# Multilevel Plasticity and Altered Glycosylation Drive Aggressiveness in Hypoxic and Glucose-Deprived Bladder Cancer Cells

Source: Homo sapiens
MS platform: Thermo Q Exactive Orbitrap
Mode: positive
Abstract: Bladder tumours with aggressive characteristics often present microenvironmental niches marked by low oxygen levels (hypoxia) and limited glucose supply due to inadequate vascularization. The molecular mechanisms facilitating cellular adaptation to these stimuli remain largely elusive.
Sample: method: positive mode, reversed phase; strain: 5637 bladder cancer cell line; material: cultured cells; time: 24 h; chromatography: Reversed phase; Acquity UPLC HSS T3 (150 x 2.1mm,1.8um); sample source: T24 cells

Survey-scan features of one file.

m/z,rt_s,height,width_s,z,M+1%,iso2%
120.0307,89,8.4e4,17,-,-,-
141.9538,89,7.9e4,17,-,-,-
179.1179,90,1.8e5,14,-,-,-
83.0862,90,9.6e4,69,-,-,-
107.0706,90,7.4e4,22,-,-,-
218.1387,92,1.6e5,5,-,-,-
347.8173,92,1.1e5,68,-,-,-
261.8874,92,7.7e4,23,-,-,-
88.0238,92,7.7e4,14,-,-,-
101.9503,92,6.7e4,14,-,-,-
170.1176,92,6.6e4,26,-,-,-
149.0128,92,6.3e4,9,-,-,-
138.0911,92,6.1e4,9,-,-,-
159.9640,92,6.1e4,31,-,-,-
177.1023,93,1.2e5,12,-,-,-
120.0590,93,6.2e4,36,-,-,-
98.5173,94,8.2e4,32,-,-,-
180.9600,94,6.1e4,26,-,-,-
275.8996,96,1.4e5,72,-,-,-
164.1071,96,1.2e5,24,-,-,-
141.9681,97,1.3e5,121,-,-,-
151.0965,97,1.2e5,17,-,-,-
173.0785,97,1.2e5,15,-,-,-
120.0302,97,9.5e4,21,-,-,-
163.0503,97,6.4e4,16,-,-,-
248.9006,98,2.5e5,161,-,-,-
148.0184,98,2.1e5,132,-,-,-
195.1018,98,1.0e5,73,-,-,-
125.9936,98,7.4e4,23,-,-,-
229.8928,98,5.8e4,14,-,-,-
83.0394,101,8.4e4,33,-,-,-
140.1150,101,8.1e4,53,-,-,-
183.1380,101,6.5e4,17,-,-,-
136.0140,102,3.1e5,10,-,-,-
100.0249,102,2.4e5,126,-,-,-
90.0090,102,2.4e5,26,-,-,-
113.9960,102,1.9e5,39,-,-,-
176.0319,102,8.6e4,42,-,-,-
149.0598,103,2.2e5,6,-,-,-
246.9356,103,1.4e5,74,-,-,-
90.0920,103,7.8e4,63,-,-,-
105.0339,103,6.7e4,22,-,-,-
153.1274,105,2.5e5,384,-,-,-
178.0321,105,1.6e5,455,-,-,-
244.9467,105,1.2e5,71,-,-,-
242.0347,105,8.5e4,53,-,-,-
138.0280,105,8.4e4,70,-,-,-
129.0547,105,7.2e4,54,-,-,-
172.1695,105,6.4e4,21,-,-,-
130.9773,106,1.5e5,39,-,-,-
99.5128,106,1.0e5,54,-,-,-
164.1150,106,6.5e4,28,-,-,-
143.0853,106,5.9e4,10,-,-,-
169.9977,107,1.6e5,141,-,-,-
223.0966,107,8.7e4,71,-,-,-
160.0548,107,6.6e4,30,-,-,-
249.2059,108,6.9e4,23,-,-,-
110.5221,110,2.6e5,21,-,-,-
155.0026,110,1.4e5,15,-,-,-
208.9548,110,1.3e5,166,-,-,-
318.8862,110,7.6e4,23,-,-,-
159.1168,110,6.8e4,8,-,-,-
98.4866,110,6.3e4,20,-,-,-
160.9726,110,5.6e4,12,-,-,-
260.9242,111,2.8e5,92,-,-,-
128.1435,111,2.1e5,10,-,-,-
113.9325,111,1.8e5,22,-,-,-
141.9487,111,1.3e5,105,-,-,-
218.9842,111,1.1e5,137,-,-,-
149.0129,111,8.0e4,35,-,-,-
114.0847,111,7.8e4,35,-,-,-
127.0215,111,7.8e4,98,-,-,-
130.9581,111,7.2e4,15,-,-,-
224.0759,111,6.1e4,14,-,-,-
141.9646,112,1.2e5,225,-,-,-
88.1127,112,7.0e4,40,-,-,-
163.0274,114,7.5e4,15,-,-,-
136.0316,115,3.1e5,18,-,-,-
239.1488,115,1.8e5,5,-,-,-
120.0163,115,1.0e5,76,-,-,-
710.0762,116,3.4e5,8,-,-,-
709.9334,116,2.5e5,6,-,-,-
158.9488,116,1.2e5,258,-,-,-
113.9665,117,3.2e5,9,-,-,-
621.3175,117,3.1e5,8,-,-,-
710.2192,117,2.9e5,5,-,-,-
621.4429,117,2.7e5,8,-,-,-
621.1927,117,2.2e5,9,-,-,-
828.0871,117,1.5e5,5,3,80,-
130.9775,117,1.5e5,251,-,-,-
80.0253,117,7.0e4,22,-,-,-
226.1801,119,9.2e4,10,-,-,-
232.9284,119,8.5e4,74,-,-,-
176.9594,119,7.8e4,56,-,-,-
203.0589,119,6.6e4,44,-,-,-
91.0548,120,8.9e4,76,-,-,-
281.1650,120,7.9e4,31,-,-,-
74.5313,120,7.0e4,20,-,-,-
150.0914,120,6.8e4,71,-,-,-
109.0652,121,2.1e5,245,-,-,-
